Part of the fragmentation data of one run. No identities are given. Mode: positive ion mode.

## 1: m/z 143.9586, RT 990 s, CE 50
72.081 ... 1.00
79.949 ... 0.52
46.833 ... 0.48
76.969 ... 0.47
60.388 ... 0.43
132.769 ... 0.42
82.409 ... 0.40

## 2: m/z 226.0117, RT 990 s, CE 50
70.268 ... 1.00
120.160 ... 0.97
72.910 ... 0.95
121.999 ... 0.90
140.229 ... 0.86
121.435 ... 0.80

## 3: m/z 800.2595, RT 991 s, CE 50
110.071 ... 1.00
380.585 ... 0.92
196.696 ... 0.86
125.235 ... 0.85
456.813 ... 0.81
123.739 ... 0.78

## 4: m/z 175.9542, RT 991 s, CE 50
51.398 ... 1.00
50.978 ... 0.98
86.694 ... 0.98

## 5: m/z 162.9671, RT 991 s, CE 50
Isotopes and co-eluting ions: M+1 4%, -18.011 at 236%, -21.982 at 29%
96.433 ... 1.00
48.855 ... 0.89
120.513 ... 0.88
50.876 ... 0.81

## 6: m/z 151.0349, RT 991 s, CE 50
45.033 ... 1.00
128.020 ... 0.30
108.427 ... 0.24
130.737 ... 0.23
58.675 ... 0.20

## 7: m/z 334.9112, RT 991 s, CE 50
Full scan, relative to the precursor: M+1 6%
222.865 ... 1.00
225.820 ... 0.98
56.242 ... 0.95
81.633 ... 0.94
261.896 ... 0.87

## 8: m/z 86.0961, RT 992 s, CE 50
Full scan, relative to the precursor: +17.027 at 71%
86.096 ... 1.00
86.060 ... 0.50

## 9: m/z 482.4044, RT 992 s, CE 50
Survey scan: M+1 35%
120.956 ... 1.00
413.265 ... 0.93
364.313 ... 0.88
64.021 ... 0.88

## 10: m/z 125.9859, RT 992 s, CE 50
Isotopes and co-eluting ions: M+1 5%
113.906 ... 1.00
110.526 ... 0.93
84.783 ... 0.74
67.615 ... 0.73

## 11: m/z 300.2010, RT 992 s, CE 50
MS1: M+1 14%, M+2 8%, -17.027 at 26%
207.696 ... 1.00
184.042 ... 0.92
57.440 ... 0.91
103.300 ... 0.85
88.242 ... 0.84

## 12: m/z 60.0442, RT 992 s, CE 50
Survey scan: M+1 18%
60.044 ... 1.00
43.018 ... 0.37
42.034 ... 0.01

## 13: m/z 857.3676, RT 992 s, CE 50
451.016 ... 1.00

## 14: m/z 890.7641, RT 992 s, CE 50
618.352 ... 1.00
699.088 ... 0.86
746.131 ... 0.84

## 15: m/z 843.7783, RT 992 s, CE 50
110.071 ... 1.00
276.218 ... 0.49
189.171 ... 0.48
345.319 ... 0.45
255.282 ... 0.43
641.139 ... 0.43
195.949 ... 0.39
106.032 ... 0.37

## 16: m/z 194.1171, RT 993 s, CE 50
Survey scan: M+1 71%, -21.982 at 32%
135.044 ... 1.00
194.117 ... 0.59
58.065 ... 0.33
107.049 ... 0.18
66.072 ... 0.07

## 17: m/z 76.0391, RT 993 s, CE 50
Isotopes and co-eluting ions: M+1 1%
76.039 ... 1.00
57.599 ... 0.49
69.936 ... 0.49
59.846 ... 0.47
45.755 ... 0.45
41.861 ... 0.45
46.603 ... 0.41
58.156 ... 0.39

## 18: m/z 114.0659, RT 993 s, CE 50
114.066 ... 1.00
44.049 ... 0.80
72.081 ... 0.26

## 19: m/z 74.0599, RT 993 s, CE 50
46.065 ... 1.00
74.060 ... 0.09

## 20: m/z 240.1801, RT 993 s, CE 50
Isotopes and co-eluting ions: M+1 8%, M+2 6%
54.483 ... 1.00
89.060 ... 0.97
60.902 ... 0.95
78.719 ... 0.93
61.274 ... 0.85
57.010 ... 0.83

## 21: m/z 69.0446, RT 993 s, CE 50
69.045 ... 1.00
47.776 ... 0.11
41.286 ... 0.10
48.397 ... 0.10

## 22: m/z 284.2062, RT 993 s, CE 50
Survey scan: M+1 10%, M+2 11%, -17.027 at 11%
135.524 ... 1.00
61.106 ... 0.98
210.304 ... 0.96
90.060 ... 0.94
58.845 ... 0.88
90.068 ... 0.88

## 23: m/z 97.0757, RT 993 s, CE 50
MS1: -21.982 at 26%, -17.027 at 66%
97.076 ... 1.00
81.045 ... 0.14
89.883 ... 0.10

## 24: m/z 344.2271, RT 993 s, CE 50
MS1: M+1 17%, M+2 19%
54.849 ... 1.00
84.498 ... 0.89
140.770 ... 0.80
77.230 ... 0.66

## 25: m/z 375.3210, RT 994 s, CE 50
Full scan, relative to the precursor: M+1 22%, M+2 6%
98.097 ... 1.00
74.820 ... 0.97
105.609 ... 0.95
342.751 ... 0.93
160.983 ... 0.92
57.882 ... 0.91
67.112 ... 0.88

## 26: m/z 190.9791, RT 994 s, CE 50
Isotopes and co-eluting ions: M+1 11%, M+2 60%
68.539 ... 1.00
153.033 ... 0.92
96.371 ... 0.88
69.815 ... 0.87

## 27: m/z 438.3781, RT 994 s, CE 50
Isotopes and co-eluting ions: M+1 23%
334.983 ... 1.00
150.062 ... 0.95
352.270 ... 0.93
127.851 ... 0.89

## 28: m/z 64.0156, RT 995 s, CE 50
61.282 ... 1.00
47.595 ... 0.96
41.448 ... 0.94
54.823 ... 0.94
48.888 ... 0.91
55.949 ... 0.91
55.827 ... 0.90
41.206 ... 0.88
47.650 ... 0.86
42.927 ... 0.86

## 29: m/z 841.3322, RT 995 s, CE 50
490.996 ... 1.00

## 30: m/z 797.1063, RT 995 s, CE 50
110.072 ... 1.00
84.081 ... 0.53
86.097 ... 0.41
191.832 ... 0.26

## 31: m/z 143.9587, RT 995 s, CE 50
72.081 ... 1.00
45.352 ... 0.43

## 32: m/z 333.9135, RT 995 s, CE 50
91.054 ... 1.00
58.065 ... 0.48
92.058 ... 0.48

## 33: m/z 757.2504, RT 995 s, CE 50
110.071 ... 1.00
434.147 ... 0.57
466.099 ... 0.48
694.297 ... 0.45

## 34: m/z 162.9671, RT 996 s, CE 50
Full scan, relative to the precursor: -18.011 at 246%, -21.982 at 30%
74.145 ... 1.00
81.383 ... 0.84
94.666 ... 0.82

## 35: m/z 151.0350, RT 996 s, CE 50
45.034 ... 1.00
82.014 ... 0.59
68.982 ... 0.42
110.009 ... 0.39

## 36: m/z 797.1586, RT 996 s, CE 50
4990.441 ... 1.00
2528.247 ... 1.00

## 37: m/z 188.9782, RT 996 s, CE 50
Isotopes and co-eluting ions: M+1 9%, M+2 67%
70.428 ... 1.00
106.681 ... 0.96
70.087 ... 0.89

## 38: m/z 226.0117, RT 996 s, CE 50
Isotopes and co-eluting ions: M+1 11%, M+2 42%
86.459 ... 1.00
178.277 ... 0.87
103.563 ... 0.83
156.290 ... 0.83
78.472 ... 0.82
93.158 ... 0.79

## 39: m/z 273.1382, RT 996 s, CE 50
180.080 ... 1.00
110.632 ... 0.72
181.008 ... 0.69
203.218 ... 0.63
86.388 ... 0.63
91.187 ... 0.59
117.407 ... 0.57
159.483 ... 0.55

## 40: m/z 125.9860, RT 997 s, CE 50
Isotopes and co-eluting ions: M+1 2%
84.960 ... 1.00
106.523 ... 0.67
99.689 ... 0.66
75.707 ... 0.52
83.198 ... 0.47
57.271 ... 0.45

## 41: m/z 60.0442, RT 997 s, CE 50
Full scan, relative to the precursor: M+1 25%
60.044 ... 1.00
43.018 ... 0.35
42.034 ... 0.02

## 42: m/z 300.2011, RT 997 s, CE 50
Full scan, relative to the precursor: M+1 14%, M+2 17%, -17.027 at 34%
269.071 ... 1.00
173.831 ... 0.98
155.189 ... 0.95
105.606 ... 0.94
173.334 ... 0.91
65.765 ... 0.85

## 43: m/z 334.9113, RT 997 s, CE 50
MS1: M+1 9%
160.658 ... 1.00
320.828 ... 0.99
186.344 ... 0.94

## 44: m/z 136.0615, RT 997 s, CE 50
136.062 ... 1.00
116.208 ... 0.12
68.979 ... 0.11
100.563 ... 0.09
100.910 ... 0.09

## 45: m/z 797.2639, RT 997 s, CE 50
110.071 ... 1.00
84.081 ... 0.70
86.096 ... 0.42
120.081 ... 0.32
249.159 ... 0.31
507.536 ... 0.28

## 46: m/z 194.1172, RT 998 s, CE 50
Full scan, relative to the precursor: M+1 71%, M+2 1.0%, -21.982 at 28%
135.044 ... 1.00
194.117 ... 0.62
58.065 ... 0.33
107.049 ... 0.22
88.895 ... 0.07

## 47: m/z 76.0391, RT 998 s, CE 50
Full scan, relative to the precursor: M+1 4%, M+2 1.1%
76.039 ... 1.00
45.598 ... 0.53
73.668 ... 0.45
50.541 ... 0.43

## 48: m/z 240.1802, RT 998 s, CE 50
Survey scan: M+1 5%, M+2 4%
132.078 ... 1.00
106.457 ... 0.96
121.470 ... 0.94
90.798 ... 0.94
92.404 ... 0.93
106.308 ... 0.92
61.982 ... 0.88
57.974 ... 0.86

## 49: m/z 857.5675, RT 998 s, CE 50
623.868 ... 1.00

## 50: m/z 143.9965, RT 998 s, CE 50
40.905 ... 1.00
112.747 ... 0.94
72.081 ... 0.91
44.374 ... 0.79
62.559 ... 0.75
85.241 ... 0.75
46.665 ... 0.75

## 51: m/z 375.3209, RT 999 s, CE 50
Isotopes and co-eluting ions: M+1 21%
295.621 ... 1.00
107.296 ... 0.99
85.375 ... 0.98
265.655 ... 0.94
295.763 ... 0.93
340.712 ... 0.90
190.965 ... 0.77
60.338 ... 0.76

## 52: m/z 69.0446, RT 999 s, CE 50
69.045 ... 1.00
60.650 ... 0.08

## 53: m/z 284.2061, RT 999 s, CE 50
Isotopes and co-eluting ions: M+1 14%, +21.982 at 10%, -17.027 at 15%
252.710 ... 1.00
238.208 ... 0.91
222.985 ... 0.91
107.570 ... 0.89
60.386 ... 0.86
161.418 ... 0.84

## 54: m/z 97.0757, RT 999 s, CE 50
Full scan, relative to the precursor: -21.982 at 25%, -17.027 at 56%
97.076 ... 1.00
93.041 ... 0.09
45.967 ... 0.08

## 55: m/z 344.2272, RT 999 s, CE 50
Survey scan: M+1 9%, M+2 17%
95.077 ... 1.00
99.842 ... 0.74
185.987 ... 0.73

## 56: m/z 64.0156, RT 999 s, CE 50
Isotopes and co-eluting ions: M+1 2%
58.591 ... 1.00
55.384 ... 0.98
51.736 ... 0.95
51.027 ... 0.95
44.723 ... 0.95
56.168 ... 0.93
58.751 ... 0.91
40.781 ... 0.90
57.131 ... 0.89
40.313 ... 0.87

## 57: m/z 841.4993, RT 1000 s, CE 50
460.365 ... 1.00
596.063 ... 1.00

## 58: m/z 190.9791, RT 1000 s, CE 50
52.174 ... 1.00
104.579 ... 0.98
69.667 ... 0.94
178.978 ... 0.92
88.515 ... 0.91
45.189 ... 0.87
80.571 ... 0.85
59.861 ... 0.84
116.316 ... 0.80

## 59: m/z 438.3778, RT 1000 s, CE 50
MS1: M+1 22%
225.355 ... 1.00
139.848 ... 0.96
88.420 ... 0.95
54.709 ... 0.83
365.050 ... 0.83
83.779 ... 0.77

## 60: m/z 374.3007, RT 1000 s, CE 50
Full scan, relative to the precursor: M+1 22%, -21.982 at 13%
86.017 ... 1.00
70.123 ... 0.91
62.351 ... 0.89
189.840 ... 0.89
51.233 ... 0.87
78.540 ... 0.85
336.932 ... 0.79
200.517 ... 0.74

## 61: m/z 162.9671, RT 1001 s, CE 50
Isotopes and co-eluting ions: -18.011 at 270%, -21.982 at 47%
146.470 ... 1.00
158.977 ... 0.98
113.687 ... 0.96
135.731 ... 0.95
95.268 ... 0.91
41.814 ... 0.84
75.952 ... 0.80

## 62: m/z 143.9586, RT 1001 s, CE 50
72.081 ... 1.00
86.158 ... 0.66
68.966 ... 0.64
123.105 ... 0.61
51.774 ... 0.61

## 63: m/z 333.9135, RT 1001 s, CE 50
91.055 ... 1.00
58.065 ... 0.63
118.063 ... 0.36
63.044 ... 0.31

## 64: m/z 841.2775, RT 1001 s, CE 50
110.071 ... 1.00
129.103 ... 0.27
172.966 ... 0.18
196.161 ... 0.15
284.992 ... 0.15
427.668 ... 0.14

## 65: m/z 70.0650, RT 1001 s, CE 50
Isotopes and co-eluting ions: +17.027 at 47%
70.065 ... 1.00
49.488 ... 0.28

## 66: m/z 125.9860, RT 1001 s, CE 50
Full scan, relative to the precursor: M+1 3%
84.960 ... 1.00
61.999 ... 0.69
96.032 ... 0.65

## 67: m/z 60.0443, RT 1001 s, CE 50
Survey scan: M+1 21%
60.044 ... 1.00
43.018 ... 0.36
42.034 ... 0.02

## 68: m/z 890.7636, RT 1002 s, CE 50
516.344 ... 1.00
696.469 ... 0.94
764.962 ... 0.89
436.400 ... 0.84
402.725 ... 0.83
417.716 ... 0.79
728.446 ... 0.78
467.127 ... 0.74
701.708 ... 0.72
636.589 ... 0.72

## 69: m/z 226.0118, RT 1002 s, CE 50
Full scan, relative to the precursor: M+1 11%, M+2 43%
177.537 ... 1.00
100.145 ... 0.94
157.807 ... 0.93
61.721 ... 0.89
129.847 ... 0.78

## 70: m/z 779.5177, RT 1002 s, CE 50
530.308 ... 1.00
583.138 ... 0.94
745.377 ... 0.93
700.561 ... 0.91
472.097 ... 0.89
541.968 ... 0.87
681.807 ... 0.87
507.796 ... 0.87
422.792 ... 0.87
557.357 ... 0.86

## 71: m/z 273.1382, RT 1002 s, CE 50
180.081 ... 1.00
167.074 ... 0.46
169.992 ... 0.43
241.010 ... 0.43
105.019 ... 0.40

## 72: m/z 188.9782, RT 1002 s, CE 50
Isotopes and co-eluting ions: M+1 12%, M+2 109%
166.071 ... 1.00
59.984 ... 0.99
118.066 ... 0.98
93.105 ... 0.97

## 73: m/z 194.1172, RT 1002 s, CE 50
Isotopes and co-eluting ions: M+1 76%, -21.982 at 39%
135.044 ... 1.00
194.117 ... 0.58
58.065 ... 0.28
107.049 ... 0.25
84.868 ... 0.06

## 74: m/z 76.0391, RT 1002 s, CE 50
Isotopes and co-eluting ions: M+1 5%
76.040 ... 1.00
70.979 ... 0.33
40.535 ... 0.33
43.043 ... 0.30
64.962 ... 0.27

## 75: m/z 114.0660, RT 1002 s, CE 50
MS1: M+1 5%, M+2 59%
114.066 ... 1.00
44.049 ... 0.98
72.081 ... 0.25
86.071 ... 0.18

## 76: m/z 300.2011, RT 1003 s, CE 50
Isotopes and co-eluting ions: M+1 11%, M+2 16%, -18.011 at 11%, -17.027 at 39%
180.646 ... 1.00
230.727 ... 0.90
205.609 ... 0.90
145.536 ... 0.88
295.335 ... 0.87
62.116 ... 0.86

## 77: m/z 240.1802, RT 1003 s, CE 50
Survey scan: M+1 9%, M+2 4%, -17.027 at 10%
57.519 ... 1.00
87.641 ... 0.99
101.951 ... 0.93
89.825 ... 0.91
52.181 ... 0.88
170.552 ... 0.87
75.886 ... 0.86

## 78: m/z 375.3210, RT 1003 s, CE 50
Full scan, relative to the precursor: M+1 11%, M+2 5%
328.336 ... 1.00
58.796 ... 0.93
72.998 ... 0.91
60.767 ... 0.81
346.763 ... 0.78
92.588 ... 0.78

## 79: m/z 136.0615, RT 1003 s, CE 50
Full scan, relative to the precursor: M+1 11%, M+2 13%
136.062 ... 1.00
72.566 ... 0.12
131.876 ... 0.10
52.703 ... 0.10
42.991 ... 0.09
40.685 ... 0.09

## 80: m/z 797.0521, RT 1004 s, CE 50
110.071 ... 1.00
84.081 ... 0.61
228.429 ... 0.56
120.081 ... 0.41
95.515 ... 0.34
107.514 ... 0.32
125.180 ... 0.32
157.512 ... 0.31

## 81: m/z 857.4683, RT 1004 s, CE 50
603.728 ... 1.00
652.078 ... 0.84
513.686 ... 0.83

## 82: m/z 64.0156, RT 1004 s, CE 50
43.175 ... 1.00
45.806 ... 0.98
48.134 ... 0.98
62.200 ... 0.98
58.489 ... 0.97
49.062 ... 0.96
46.186 ... 0.95
57.213 ... 0.94
40.801 ... 0.94
41.902 ... 0.94

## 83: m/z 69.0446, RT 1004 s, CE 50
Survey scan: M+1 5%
69.045 ... 1.00
52.056 ... 0.11
54.485 ... 0.11
66.198 ... 0.10

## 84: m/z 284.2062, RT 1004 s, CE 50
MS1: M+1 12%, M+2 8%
92.582 ... 1.00
88.674 ... 0.97
74.168 ... 0.96
58.308 ... 0.96
101.876 ... 0.92
157.898 ... 0.89
239.634 ... 0.88
81.101 ... 0.87

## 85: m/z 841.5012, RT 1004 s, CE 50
453.233 ... 1.00

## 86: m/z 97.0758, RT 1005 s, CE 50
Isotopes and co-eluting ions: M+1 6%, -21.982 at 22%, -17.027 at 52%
97.076 ... 1.00
84.649 ... 0.13
78.793 ... 0.13

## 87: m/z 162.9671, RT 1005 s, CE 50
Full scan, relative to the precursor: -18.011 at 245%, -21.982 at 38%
144.598 ... 1.00
41.271 ... 0.97
99.354 ... 0.96
119.579 ... 0.93
68.840 ... 0.88
84.069 ... 0.86
79.162 ... 0.86
76.346 ... 0.86
52.000 ... 0.83

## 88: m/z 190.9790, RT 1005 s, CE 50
95.204 ... 1.00
183.426 ... 0.96
109.850 ... 0.90
62.030 ... 0.86
70.608 ... 0.82
57.572 ... 0.81

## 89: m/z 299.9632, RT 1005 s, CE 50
82.879 ... 1.00
145.198 ... 1.00
50.723 ... 0.98
161.650 ... 0.95
108.201 ... 0.88

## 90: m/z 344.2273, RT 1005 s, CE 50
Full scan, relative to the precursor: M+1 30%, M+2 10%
84.239 ... 1.00
95.479 ... 0.97
54.269 ... 0.93
98.797 ... 0.87
209.845 ... 0.87
51.640 ... 0.81
73.523 ... 0.79

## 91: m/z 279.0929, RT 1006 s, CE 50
85.432 ... 1.00
162.964 ... 0.87
59.090 ... 0.72
72.710 ... 0.69

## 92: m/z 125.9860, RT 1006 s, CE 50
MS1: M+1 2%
84.960 ... 1.00
96.885 ... 0.69
42.869 ... 0.62
108.045 ... 0.57

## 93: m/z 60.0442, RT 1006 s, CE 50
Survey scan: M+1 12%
60.044 ... 1.00
43.018 ... 0.37
42.034 ... 0.02

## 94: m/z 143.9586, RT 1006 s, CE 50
72.081 ... 1.00
128.454 ... 0.82
47.930 ... 0.81
42.725 ... 0.78
115.639 ... 0.74
80.520 ... 0.73

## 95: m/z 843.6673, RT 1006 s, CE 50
1595.506 ... 1.00
3691.072 ... 0.97

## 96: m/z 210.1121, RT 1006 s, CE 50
55.043 ... 1.00
55.162 ... 0.94
53.091 ... 0.82
174.299 ... 0.81
61.403 ... 0.80
53.396 ... 0.79
95.858 ... 0.79

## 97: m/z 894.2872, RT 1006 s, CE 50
110.071 ... 1.00
228.418 ... 0.85
131.374 ... 0.68
504.970 ... 0.67
356.165 ... 0.62

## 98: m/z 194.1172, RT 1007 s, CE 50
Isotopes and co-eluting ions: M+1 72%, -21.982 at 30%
135.044 ... 1.00
194.118 ... 0.64
58.065 ... 0.35
107.049 ... 0.32
89.864 ... 0.07

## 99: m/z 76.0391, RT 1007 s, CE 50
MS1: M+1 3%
76.039 ... 1.00
47.033 ... 0.33
48.507 ... 0.30
47.286 ... 0.29

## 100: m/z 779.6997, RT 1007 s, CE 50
457.108 ... 1.00
636.092 ... 0.98

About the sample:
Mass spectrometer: Thermo Orbitrap Exploris 240
Sample: run type: blank
Data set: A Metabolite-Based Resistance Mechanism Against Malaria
